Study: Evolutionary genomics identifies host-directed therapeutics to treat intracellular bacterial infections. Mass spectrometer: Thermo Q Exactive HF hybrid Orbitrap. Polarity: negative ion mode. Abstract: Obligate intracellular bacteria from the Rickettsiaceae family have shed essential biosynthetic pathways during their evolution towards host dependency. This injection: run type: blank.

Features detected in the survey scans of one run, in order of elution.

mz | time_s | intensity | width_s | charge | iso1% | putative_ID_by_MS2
89.0245 | 218 | 1.1e7 | 5 | - | - |
91.0037 | 221 | 1.1e7 | 9 | - | - |
61.9883 | 221 | 1.6e6 | 3 | - | - |
117.0193 | 221 | 9.0e5 | 6 | - | - |
89.0245 | 223 | 1.8e7 | 5 | - | - |
112.9856 | 224 | 5.7e6 | 18 | - | - |
61.9883 | 224 | 1.6e6 | 4 | - | - |
117.0193 | 224 | 1.2e6 | 1 | - | - |
115.0208 | 225 | 1.5e6 | 14 | - | - |
89.0245 | 225 | 1.8e7 | 2 | - | - |
91.0037 | 225 | 1.1e7 | 3 | - | - |
187.0420 | 225 | 6.6e5 | 15 | - | - |
119.0318 | 225 | 1.9e6 | 3 | - | - |
90.0280 | 227 | 6.5e5 | 2 | - | - |
117.0193 | 229 | 1.8e6 | 3 | - | - |
89.0245 | 229 | 2.0e7 | 5 | 1 | 3 |
91.0037 | 229 | 1.1e7 | 4 | - | - |
117.0193 | 229 | 2.0e6 | 1 | - | - |
61.9883 | 229 | 1.6e6 | 1 | - | - |
119.0318 | 232 | 2.9e6 | 2 | - | - |
89.0245 | 233 | 2.0e7 | 3 | 1 | 3 |
91.0037 | 233 | 1.1e7 | 6 | - | - |
119.0318 | 233 | 3.4e6 | 1 | 1 | 1 |
117.0193 | 233 | 2.4e6 | 5 | 1 | 3 |
100.9336 | 233 | 8.4e5 | 136 | - | - |
188.9492 | 233 | 7.1e5 | 42 | - | - |
115.9207 | 233 | 6.4e5 | 145 | - | - |
119.0318 | 235 | 3.1e6 | 2 | - | - |
61.9883 | 235 | 1.4e6 | 3 | - | - |
119.0318 | 237 | 3.1e6 | 1 | - | - |
119.0318 | 237 | 3.2e6 | 1 | - | - |
117.0193 | 238 | 2.5e6 | 3 | - | - |
61.9883 | 238 | 1.4e6 | 2 | - | - |
144.9234 | 238 | 5.9e5 | 139 | - | - |
119.0318 | 238 | 3.4e6 | 1 | - | - |
89.0245 | 239 | 1.5e7 | 5 | - | - | C3H5O3-
91.0037 | 239 | 1.1e7 | 4 | - | - |
117.0193 | 239 | 2.6e6 | 2 | - | - |
119.0318 | 240 | 3.4e6 | 4 | - | - |
61.9883 | 241 | 1.2e6 | 3 | - | - |
